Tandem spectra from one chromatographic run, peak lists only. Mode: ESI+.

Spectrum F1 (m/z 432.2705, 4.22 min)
strong (>30%): 235.1327 295.1538
medium (5-30%): 99.0467 105.0656 133.0988 142.0772 146.0633 175.1119 227.1298 236.1354 237.1377 245.1395 261.1088 296.1581 355.1628 397.2170 415.2335 416.2491

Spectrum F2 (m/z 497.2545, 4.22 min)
strong (>30%): 259.0948 261.1098
medium (5-30%): 260.0976 262.1136
weak (<5%): 95.0514 105.0350 117.0702 133.1004 258.0252 285.2266 303.2294 319.2283 321.2389 363.2280 384.6520 437.1707 461.3281 464.2809

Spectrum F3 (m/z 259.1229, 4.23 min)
strong (>30%): 105.0339 128.0632 131.0025 137.0563 139.0723 150.0637 153.1063 163.0763 164.0772 194.1073 206.8266 211.1654 233.1935 236.0898 245.0818 245.1207 247.0935 249.1177

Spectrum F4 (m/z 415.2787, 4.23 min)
strong (>30%): 122.0298 125.0962 171.0999 179.1416 227.1253 228.1338 235.1264 259.0914 261.1103 397.2210
medium (5-30%): 97.1034 119.0828 189.1127 245.1384 279.2278 317.6661 387.3236 398.2302

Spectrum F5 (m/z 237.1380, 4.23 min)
strong (>30%): 105.0338 163.0755
medium (5-30%): 106.0351 115.0735 164.0781
weak (<5%): 97.0672 115.0112 123.0510 125.1023 133.0173 152.8235 166.0583 177.0858 177.1651 195.0475 205.0092 205.0975 219.1423

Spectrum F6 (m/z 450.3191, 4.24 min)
strong (>30%): 227.1271 245.1384 397.2208 415.2323
medium (5-30%): 125.0963 199.0969 234.0779 246.1414 247.1444 257.1859 279.1614 308.0693 321.1661 333.2385 398.2234 416.2399 417.2361 448.2155

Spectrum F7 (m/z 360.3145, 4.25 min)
strong (>30%): 105.0336 163.0755
medium (5-30%): 106.0378 144.1023 145.0490 146.0522 155.1050 164.0739 177.0937 181.1625 257.1030 283.1898 287.0762 301.2013 302.2030 314.2275 325.2023 351.1293

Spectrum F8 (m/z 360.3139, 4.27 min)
strong (>30%): 163.0751
medium (5-30%): 105.0323 123.0444 145.0488 150.0589 153.0904 160.9890 164.0802 167.0699 194.0797 220.0882 226.1823 237.1236 246.8749 279.1915 283.1921 300.1404 340.0749

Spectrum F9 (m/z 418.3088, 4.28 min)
strong (>30%): 279.2315 280.2329 297.2425
medium (5-30%): 105.0697 147.1156 151.1480 235.0920 261.1096 261.2177 262.2239 298.2451 364.0547 372.2566 383.2675 399.2311 400.2570 401.2407 415.2281

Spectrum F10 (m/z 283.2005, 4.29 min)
strong (>30%): 107.0488
medium (5-30%): 108.0532 133.0636 147.0816 157.0180 175.1124 189.1260
weak (<5%): 117.0672 121.0632 124.0477 139.0765 161.1354 181.1222 212.1010 221.0626 238.0031 255.0447 281.0882

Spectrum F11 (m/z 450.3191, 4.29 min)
strong (>30%): 227.1288 245.1385 397.2196 415.2328
medium (5-30%): 107.0865 125.0977 171.1008 189.1122 245.0733 246.1389 398.2285 416.2374 417.2409
weak (<5%): 97.1034 108.0868 217.0958 228.1284 436.1906

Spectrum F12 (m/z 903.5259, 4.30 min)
strong (>30%): 227.0581 245.0707 301.0963 471.1914 472.1946
medium (5-30%): 117.0715 209.0480 228.0629 263.0807 263.1602 283.0837 302.1005 319.1029 365.7257 454.1776 455.2079 473.1832 499.2749

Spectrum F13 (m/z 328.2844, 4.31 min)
strong (>30%): 269.1741
medium (5-30%): 149.0582 167.1429 185.1528 270.1783
weak (<5%): 144.1020 168.1473 269.2147 271.1820 275.1974

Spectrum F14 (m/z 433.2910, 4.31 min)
strong (>30%): 227.1288 245.1384 397.2228 415.2317
medium (5-30%): 171.1017 189.1142 228.1318 231.1214 233.0763 234.1203 240.1177 246.1449 312.1971 355.1716 371.2630 398.2266 416.2353 417.2456

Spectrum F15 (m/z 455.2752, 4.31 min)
strong (>30%): 111.0773 140.0511 145.0979 191.1106 219.1157 224.1205 226.1909 234.1081 261.1117 327.0574 334.0990 334.1462 335.7108 399.6912 441.2060 452.2712 453.1692 453.2000

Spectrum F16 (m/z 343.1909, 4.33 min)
strong (>30%): 105.0324 163.0755
medium (5-30%): 164.0782 193.1196 195.0986 223.1354 277.1750 307.1867
weak (<5%): 95.0900 106.0521 137.0184 151.0394 161.1175 183.0740 211.1309 212.1297 215.1811 237.0988

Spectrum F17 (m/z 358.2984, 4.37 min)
strong (>30%): 163.0756
medium (5-30%): 95.0842 105.0327 105.0696 119.0849 164.0789 186.1113 209.1125 217.0663 223.1097 223.1365 234.1051 263.0956 264.7202 324.1873
weak (<5%): 106.0337 144.1129 184.1636

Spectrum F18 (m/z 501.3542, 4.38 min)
strong (>30%): 261.1094 305.2492 323.2579
medium (5-30%): 165.1271 173.1302 175.1344 262.1108 265.1455 267.1162 287.2363 288.2341 306.2499 324.2606 380.2569 484.2722 498.2071
weak (<5%): 117.0637 191.1416

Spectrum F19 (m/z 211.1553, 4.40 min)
strong (>30%): 105.0328 149.0592 193.1214
medium (5-30%): 106.0354 111.0810 119.0850 121.0672 133.1006 135.1161 145.0995 147.1151 150.0630 151.1122 157.1008 175.1106 176.1101 193.1630 194.1234

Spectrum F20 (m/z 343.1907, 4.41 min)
strong (>30%): 105.0325 163.0754
medium (5-30%): 106.0391 107.0866 113.1003 138.1005 157.1176 164.0783 211.0714 211.1291 221.1099 227.1243 235.1346 254.0930 257.0744 291.1950 293.2211 296.2347

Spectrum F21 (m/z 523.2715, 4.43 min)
strong (>30%): 117.0700 132.0857 133.0999 142.0806 181.0899 183.0645 193.0755 193.1242 219.1070 234.1235 251.1982 331.0681 362.1223 365.1227 463.2032 520.2806 521.3129 521.3452

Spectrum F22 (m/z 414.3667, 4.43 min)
strong (>30%): 95.0824 107.0870 145.1100 147.0492 175.1188 177.0487 178.0952 193.1241 207.0754 233.1450 239.1853 249.1353 267.1552 295.0812 363.2495 379.2430 400.8848 412.2372

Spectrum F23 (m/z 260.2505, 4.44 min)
strong (>30%): 106.0856 199.1689
medium (5-30%): 101.0571 107.0885 145.1195 157.0576 160.0895 173.0974 177.1200 185.0603 200.1757 209.0598 209.7531 218.0897 223.1304 227.1667 237.0437 242.2084

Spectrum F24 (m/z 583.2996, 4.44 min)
strong (>30%): 128.0631 131.0844 143.0871 144.0890 145.1003 159.1210 163.0831 201.1276 267.1468 289.1514 315.1143 366.2234 441.2163 523.2153 529.1683 580.3394 581.3129 581.3654

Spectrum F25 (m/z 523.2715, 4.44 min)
strong (>30%): 105.0328 117.0705 145.0979 223.1096 261.1082 283.1148 328.1656 345.1861 357.6638 393.1635 463.1951 506.3688 511.2796 520.3137 521.3464 523.2780
medium (5-30%): 129.0686 310.1909

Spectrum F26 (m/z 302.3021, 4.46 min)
strong (>30%): 266.2475
medium (5-30%): 125.0927 145.0986 183.1728 187.1489 200.2009 209.1087 209.1461 210.1105 216.0979 234.2207 235.1254 236.2347 240.0808 246.2253 249.2211 264.2328 267.2515

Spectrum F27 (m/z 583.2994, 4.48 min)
strong (>30%): 105.0696 142.0796 261.1118 267.1555 365.1340 523.2092 524.2254 533.3068 580.3513 581.1920 581.3629 583.2947
medium (5-30%): 149.0620 221.0655 289.1145 347.1781 393.1324 411.6968

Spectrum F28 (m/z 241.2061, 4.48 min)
strong (>30%): 105.0327 163.0749
medium (5-30%): 106.0372 112.9924 123.0471 123.0752 123.1149 125.0972 126.1044 144.1059 164.0807 165.0785 169.0798 184.1691 195.1724 198.1110 219.1129 224.1713

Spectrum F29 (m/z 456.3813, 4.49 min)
strong (>30%): 147.1240 228.1179 231.1268 238.1502 246.0976 251.1667 253.1418 261.1096 262.1711 265.1346 306.2366 307.1801 313.1747 351.1703 393.0299 419.2181 425.2562 439.2419

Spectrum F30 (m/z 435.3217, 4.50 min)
strong (>30%): 229.1408 420.1875 433.2580
medium (5-30%): 117.0005 119.0850 121.0982 129.0958 153.0990 162.1363 177.0514 181.1194 197.0993 250.1500 267.1748 275.1103 360.1766 365.1896 399.2374

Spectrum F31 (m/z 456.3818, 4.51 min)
strong (>30%): 145.0544 184.1637 199.1337 224.1653 227.1382 231.2122 233.1237 235.2078 251.1526 253.1209 253.2202 296.1717 306.0313 315.1587 345.1753 381.1777 416.0691 443.4831

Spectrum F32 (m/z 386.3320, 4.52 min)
strong (>30%): 95.0824 120.0589 125.0950 149.0644 162.0856 165.0913 175.0544 177.0196 189.1534 205.1715 213.0226 229.0677 249.1040 281.0714 295.0744 297.1100 334.2410 384.3088

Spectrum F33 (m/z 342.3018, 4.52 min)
strong (>30%): 105.0335 163.0745 283.1909
medium (5-30%): 91.0566 97.0649 106.0369 127.0707 135.0798 164.0817 165.0829 198.1082 199.1695 224.1534 227.1519 263.1312 284.1909 285.0251 290.1905

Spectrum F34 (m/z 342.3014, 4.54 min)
strong (>30%): 105.0332 163.0764
medium (5-30%): 105.0655 112.0875 144.1010 156.0651 159.1175 177.1703 181.1560 200.0633 237.0468 239.8190 240.2351 272.1830 283.1925 284.1883 301.1398 319.1413

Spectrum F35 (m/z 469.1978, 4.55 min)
strong (>30%): 261.1099
medium (5-30%): 95.0881 111.0837 173.0905 197.1354 227.1159 233.0737 262.1119 287.1502 294.2007 343.1797 348.1810 374.1572 413.1421 419.2870 425.3503 433.2523 435.2743

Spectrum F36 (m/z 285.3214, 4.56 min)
strong (>30%): 240.2330
medium (5-30%): 106.0843 113.0595 152.1213 209.1404 241.2360
weak (<5%): 91.0528 97.9643 105.0390 125.0927 180.1520 184.1690 197.1159 202.0847 217.0693 218.1339 225.1105 275.1662

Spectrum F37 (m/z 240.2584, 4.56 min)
strong (>30%): 105.0331 163.0744
medium (5-30%): 164.0815 183.1741 184.1778
weak (<5%): 106.0384 106.0767 110.1072 117.0911 161.0898 179.0649 185.1822 191.0200 204.0509 207.1097 215.0412 217.1315 221.1156

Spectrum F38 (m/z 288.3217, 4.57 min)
strong (>30%): 271.1912
medium (5-30%): 105.0329 106.0885 127.0729 128.9850 145.0606 147.0756 181.0952 182.1616 211.1174 225.1516 245.1688 268.1407 272.1966 278.6964 282.1422 285.2901 286.2900

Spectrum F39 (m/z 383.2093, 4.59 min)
strong (>30%): 121.1039 323.1465
medium (5-30%): 103.0557 137.0573 145.0511 145.1076 156.8137 161.1353 183.1740 240.1055 247.1341 263.1236 269.0793 301.1520 309.2084 327.2199 341.0910 381.2204

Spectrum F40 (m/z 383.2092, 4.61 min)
strong (>30%): 323.1453
medium (5-30%): 118.0740 145.0095 149.1300 160.0721 163.1100 164.0584 169.1471 171.1258 250.0590 258.1147 263.1258 265.1402 341.1280 358.0832 363.2926 367.2925 380.7627

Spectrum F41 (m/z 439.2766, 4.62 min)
strong (>30%): 121.0982 125.0915 151.0794 167.1131 169.0851 176.1373 187.0729 199.1127 227.1581 255.1781 261.1453 283.1621 296.0966 323.1361 405.2158 437.1754 437.2117 437.2489

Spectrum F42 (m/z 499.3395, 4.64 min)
strong (>30%): 261.1100 303.2329
medium (5-30%): 93.0703 117.0672 131.0835 141.1275 161.1322 162.0172 259.0942 262.1093 304.2372 321.2414 353.2115 389.2259 396.2530 407.2355 481.2740 482.2696

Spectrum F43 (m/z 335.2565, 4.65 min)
strong (>30%): 98.0953 106.0379 149.0599 150.0623 167.1054 191.0641 219.1206 221.0685 233.1633 255.0574 279.1592 279.2305 280.2355 317.1761 317.2030 333.1638 333.1919
medium (5-30%): 141.0695

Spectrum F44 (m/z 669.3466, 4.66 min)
strong (>30%): 105.0667 119.0546 128.0565 139.0764 163.0667 243.1372 302.8536 309.1415 337.1031 353.1934 354.2432 369.1640 429.1776 441.7555 508.3082 609.2550 619.3807 667.2490

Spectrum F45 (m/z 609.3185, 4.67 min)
strong (>30%): 105.0694 109.0998 115.0538 129.0721 139.1374 167.0847 223.0920 263.0796 277.0990 328.1911 337.0991 365.1307 393.2308 457.0673 548.3609 607.2825 607.3389 609.3265

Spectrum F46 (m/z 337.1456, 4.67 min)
strong (>30%): 335.1829 335.2170
medium (5-30%): 118.0264 122.0605 123.0487 147.1167 151.1176 155.1084 167.1438 179.0038 183.1022 206.0039 213.0400 240.0932 261.2126 269.1151 311.0847 318.6768

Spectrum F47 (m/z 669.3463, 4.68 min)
strong (>30%): 91.0540 105.0748 123.0795 129.0690 142.0771 143.0821 154.0762 159.1141 167.0845 169.1006 187.1134 227.1369 305.1343 386.1893 457.4495 609.2508 617.3603 667.3560

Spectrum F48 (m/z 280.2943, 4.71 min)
strong (>30%): 95.0862 107.0803 120.0828 127.0729 136.0740 137.0905 147.1106 185.0685 243.1743 247.1902 248.2362 250.2536 250.2850 259.0511 261.1481 277.1485 278.1780 278.2473

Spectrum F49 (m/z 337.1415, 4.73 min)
strong (>30%): 91.0471 96.9956 125.9414 128.0857 141.9943 149.0546 164.1245 175.0307 185.0929 194.1571 213.0661 217.0928 245.0818 316.7454 319.1994 332.2665 335.1856 335.2186

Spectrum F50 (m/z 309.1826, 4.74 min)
strong (>30%): 137.0581 147.0427 147.0789 161.0593 162.0678 165.0702 171.0835 185.0957 203.1005 213.0874 235.0760 249.1250 255.1016 267.1026 277.1211 289.1809
medium (5-30%): 107.0464 157.0636

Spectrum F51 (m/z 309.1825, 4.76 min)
strong (>30%): 107.0852 115.0517 129.0677 137.0621 147.0797 159.0774 162.0647 163.0717 175.1070 185.0971 207.1396 235.0788 249.1290 252.0055 268.1115 277.1250 289.1280 291.1917

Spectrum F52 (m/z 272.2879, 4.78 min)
strong (>30%): 254.2477
medium (5-30%): 79.0505 100.0756 105.0329 107.0825 115.1136 119.0872 125.0972 141.0931 158.9521 180.1414 219.1827 224.2366 236.2357 254.8668 255.2499 257.1445
weak (<5%): 223.0980

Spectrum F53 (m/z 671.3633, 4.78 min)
strong (>30%): 669.2745
medium (5-30%): 105.0309 128.0610 138.1051 153.0965 157.0852 163.1098 180.0961 197.0769 231.1124 321.2017 343.1539 365.1364 391.9545 410.2136 423.1841 476.0782 646.4036

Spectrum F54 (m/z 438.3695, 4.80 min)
strong (>30%): 107.0825 109.0646 109.0978 111.0823 121.1012 135.0822 141.1168 149.0984 151.0738 171.1050 179.1076 213.1344 217.1427 227.1300 277.2137 339.0820 383.2769 436.3040

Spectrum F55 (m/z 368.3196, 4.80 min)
strong (>30%): 366.1396
medium (5-30%): 91.0542 107.0866 123.0837 128.0633 129.0710 141.0932 163.1150 175.1518 179.1316 209.1144 223.1337 249.1229 286.1373 309.1983 353.2487 353.9741 360.1578

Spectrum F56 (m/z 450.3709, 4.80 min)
strong (>30%): 414.2980
medium (5-30%): 107.0825 133.1006 211.1292 225.1190 229.1882 239.1762 243.1684 301.2160 321.2557 339.2713 394.1700 415.3095 416.3047 417.2935 432.3136 433.3145 448.2776

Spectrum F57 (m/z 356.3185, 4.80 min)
strong (>30%): 213.1840 297.2074
medium (5-30%): 105.0303 163.0714 173.1172 179.1156 179.1821 184.1530 186.1603 195.1775 214.1850 221.1158 234.0932 269.1120 294.2282 298.2065 322.2753 342.1944

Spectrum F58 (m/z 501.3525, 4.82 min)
strong (>30%): 261.1094
medium (5-30%): 131.0844 133.1044 137.0975 155.1054 162.0212 242.1337 269.2259 295.1016 305.2482 321.6543 337.1317 347.2171 355.2184 424.2521 449.2459 484.2833 499.2908

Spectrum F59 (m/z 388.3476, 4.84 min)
strong (>30%): 91.0566 106.0705 108.9960 117.0048 117.0671 125.0972 147.1167 162.0526 177.1492 185.1253 202.0988 205.1515 245.1377 269.2161 316.1122 326.1125 368.3077 369.1820

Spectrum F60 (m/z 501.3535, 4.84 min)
strong (>30%): 261.1083
medium (5-30%): 105.0736 119.0502 210.1527 237.1111 241.1386 261.1578 262.1118 263.1105 265.1383 305.2531 339.1255 451.2709 469.2822 483.2925 484.2882 485.2807 499.2721

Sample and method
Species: Homo sapiens
Acquired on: maXis
Study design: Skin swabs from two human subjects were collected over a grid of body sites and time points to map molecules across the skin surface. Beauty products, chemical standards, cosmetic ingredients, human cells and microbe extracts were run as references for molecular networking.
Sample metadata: material: skin swab
Project: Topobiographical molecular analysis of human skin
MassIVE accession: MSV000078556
